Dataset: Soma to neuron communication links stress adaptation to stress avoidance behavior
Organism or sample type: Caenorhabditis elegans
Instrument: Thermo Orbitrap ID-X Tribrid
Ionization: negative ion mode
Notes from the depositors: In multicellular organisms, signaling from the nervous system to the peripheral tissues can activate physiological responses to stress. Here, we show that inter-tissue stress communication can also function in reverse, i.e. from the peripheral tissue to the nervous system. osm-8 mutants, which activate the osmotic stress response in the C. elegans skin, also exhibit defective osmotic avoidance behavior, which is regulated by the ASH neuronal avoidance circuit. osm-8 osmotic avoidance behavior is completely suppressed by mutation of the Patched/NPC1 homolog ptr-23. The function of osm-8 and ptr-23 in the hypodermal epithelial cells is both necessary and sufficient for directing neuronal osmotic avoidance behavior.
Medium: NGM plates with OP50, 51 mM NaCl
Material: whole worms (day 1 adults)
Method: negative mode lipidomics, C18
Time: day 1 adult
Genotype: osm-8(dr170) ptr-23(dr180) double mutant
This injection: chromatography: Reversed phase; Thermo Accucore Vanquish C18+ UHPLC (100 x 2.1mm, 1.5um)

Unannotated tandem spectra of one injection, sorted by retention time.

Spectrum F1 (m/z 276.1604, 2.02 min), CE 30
MZ = 51.4554; int = 32
MZ = 61.2027; int = 32
MZ = 78.5113; int = 42
MZ = 92.7037; int = 35
MZ = 111.1797; int = 34
MZ = 133.6413; int = 40
MZ = 209.9605; int = 35
MZ = 276.1612; int = 100

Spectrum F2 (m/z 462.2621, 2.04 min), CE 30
MZ = 59.0138; int = 28
MZ = 217.0030; int = 15
MZ = 217.1031; int = 16
MZ = 265.2170; int = 100

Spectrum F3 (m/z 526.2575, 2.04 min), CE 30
MZ = 59.0138; int = 13
MZ = 61.9884; int = 13
MZ = 63.0301; int = 6
MZ = 188.2018; int = 6
MZ = 224.0685; int = 11
MZ = 227.2015; int = 100
MZ = 228.2036; int = 7
MZ = 301.2186; int = 21
MZ = 452.2779; int = 53

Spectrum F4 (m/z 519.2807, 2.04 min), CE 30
MZ = 59.0139; int = 100
MZ = 87.0094; int = 88
MZ = 95.0499; int = 76
MZ = 112.8934; int = 78
MZ = 112.9876; int = 86

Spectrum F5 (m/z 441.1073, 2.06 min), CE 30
MZ = 59.0139; int = 11
MZ = 225.0076; int = 8
MZ = 293.0704; int = 12
MZ = 357.0128; int = 17
MZ = 372.2442; int = 7
MZ = 396.3041; int = 6
MZ = 425.0776; int = 100

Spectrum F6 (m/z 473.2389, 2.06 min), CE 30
MZ = 59.0137; int = 100
MZ = 78.9187; int = 19
MZ = 124.8997; int = 15
MZ = 143.0703; int = 16
MZ = 207.1682; int = 15
MZ = 237.1879; int = 21
MZ = 373.7341; int = 14

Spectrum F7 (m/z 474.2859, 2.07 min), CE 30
MZ = 59.0140; int = 18
MZ = 59.0243; int = 6
MZ = 78.9190; int = 15
MZ = 80.9171; int = 7
MZ = 196.0386; int = 13
MZ = 271.1652; int = 7
MZ = 277.2177; int = 100
MZ = 474.2860; int = 79

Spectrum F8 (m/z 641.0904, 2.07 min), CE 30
MZ = 91.9586; int = 53
MZ = 94.9971; int = 100
MZ = 97.0663; int = 54
MZ = 118.8899; int = 52
MZ = 229.9305; int = 53
MZ = 284.9751; int = 99
MZ = 320.2645; int = 55
MZ = 447.1910; int = 52

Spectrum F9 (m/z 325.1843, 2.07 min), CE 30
MZ = 100.9226; int = 6
MZ = 101.1020; int = 8
MZ = 263.9408; int = 7
MZ = 325.1855; int = 100

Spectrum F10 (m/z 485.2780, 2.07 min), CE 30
MZ = 59.0137; int = 42
MZ = 118.1586; int = 17
MZ = 130.8548; int = 19
MZ = 469.2523; int = 18
MZ = 485.2823; int = 100

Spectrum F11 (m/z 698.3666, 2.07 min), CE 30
MZ = 115.0397; int = 100
MZ = 326.8822; int = 20
MZ = 521.1210; int = 19
MZ = 656.8315; int = 23

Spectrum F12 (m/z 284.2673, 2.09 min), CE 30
MZ = 59.0138; int = 15
MZ = 89.7450; int = 8
MZ = 148.6914; int = 9
MZ = 284.2672; int = 100

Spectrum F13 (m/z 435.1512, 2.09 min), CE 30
MZ = 57.0348; int = 6
MZ = 59.0138; int = 19
MZ = 148.0054; int = 7
MZ = 351.0621; int = 7
MZ = 359.0136; int = 11
MZ = 393.1104; int = 7
MZ = 435.1516; int = 100

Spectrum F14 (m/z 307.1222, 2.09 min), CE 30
MZ = 223.0284; int = 39
MZ = 291.0498; int = 4
MZ = 291.0911; int = 100
MZ = 292.0923; int = 7

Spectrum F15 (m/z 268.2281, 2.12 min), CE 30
MZ = 59.9657; int = 100
MZ = 144.8681; int = 85
MZ = 216.0854; int = 83

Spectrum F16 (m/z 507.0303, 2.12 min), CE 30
MZ = 59.0138; int = 9
MZ = 61.9885; int = 8
MZ = 87.0652; int = 9
MZ = 135.1534; int = 9
MZ = 284.9745; int = 100

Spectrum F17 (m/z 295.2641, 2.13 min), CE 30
MZ = 65.0686; int = 12
MZ = 141.0374; int = 11
MZ = 295.2658; int = 100

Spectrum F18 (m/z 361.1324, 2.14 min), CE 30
MZ = 59.0137; int = 69
MZ = 87.0085; int = 18
MZ = 99.0454; int = 14
MZ = 361.1321; int = 100

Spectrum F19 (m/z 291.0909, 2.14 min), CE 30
MZ = 59.0138; int = 51
MZ = 61.9883; int = 19
MZ = 100.9924; int = 17
MZ = 235.0869; int = 17
MZ = 291.0910; int = 100

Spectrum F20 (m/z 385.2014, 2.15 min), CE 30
MZ = 59.0139; int = 86
MZ = 87.0096; int = 32
MZ = 88.9052; int = 25
MZ = 97.0656; int = 32
MZ = 203.8342; int = 23
MZ = 385.1991; int = 100

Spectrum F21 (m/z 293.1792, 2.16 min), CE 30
MZ = 52.5036; int = 84
MZ = 57.3891; int = 77
MZ = 232.5183; int = 100

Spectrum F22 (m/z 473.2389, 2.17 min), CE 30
MZ = 59.0137; int = 100
MZ = 61.9881; int = 18
MZ = 63.0740; int = 16
MZ = 76.0864; int = 15
MZ = 143.0721; int = 19
MZ = 233.0523; int = 18
MZ = 277.2164; int = 37
MZ = 299.3536; int = 15
MZ = 361.8751; int = 19

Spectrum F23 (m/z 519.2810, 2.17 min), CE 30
MZ = 59.0139; int = 100
MZ = 72.0925; int = 61
MZ = 77.8795; int = 66
MZ = 87.0087; int = 91
MZ = 97.0659; int = 95
MZ = 103.9491; int = 68
MZ = 404.3123; int = 64

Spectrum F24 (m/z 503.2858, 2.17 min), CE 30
MZ = 59.0137; int = 100
MZ = 81.0193; int = 55
MZ = 87.0088; int = 49
MZ = 113.0604; int = 76
MZ = 118.0832; int = 43
MZ = 164.1541; int = 43
MZ = 179.7879; int = 46
MZ = 296.7144; int = 47

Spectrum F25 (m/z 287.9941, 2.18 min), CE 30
MZ = 57.0346; int = 6
MZ = 59.0138; int = 100
MZ = 203.9733; int = 8
MZ = 227.9732; int = 20

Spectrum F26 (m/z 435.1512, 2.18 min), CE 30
MZ = 59.0139; int = 6
MZ = 202.9999; int = 3
MZ = 359.0134; int = 7
MZ = 419.1195; int = 4
MZ = 435.1517; int = 100

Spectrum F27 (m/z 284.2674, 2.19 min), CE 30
MZ = 59.0138; int = 17
MZ = 87.0085; int = 11
MZ = 123.8437; int = 11
MZ = 124.9439; int = 10
MZ = 149.1669; int = 9
MZ = 164.1158; int = 8
MZ = 213.1831; int = 11
MZ = 263.8593; int = 9
MZ = 278.7620; int = 10
MZ = 284.2671; int = 100

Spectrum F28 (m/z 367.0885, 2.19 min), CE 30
MZ = 98.9547; int = 10
MZ = 121.8993; int = 10
MZ = 171.1228; int = 11
MZ = 367.0896; int = 100

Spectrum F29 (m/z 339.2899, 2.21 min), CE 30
MZ = 78.8940; int = 6
MZ = 339.2909; int = 100

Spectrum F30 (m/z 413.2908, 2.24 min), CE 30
MZ = 59.0138; int = 100
MZ = 201.0268; int = 41
MZ = 395.3154; int = 51
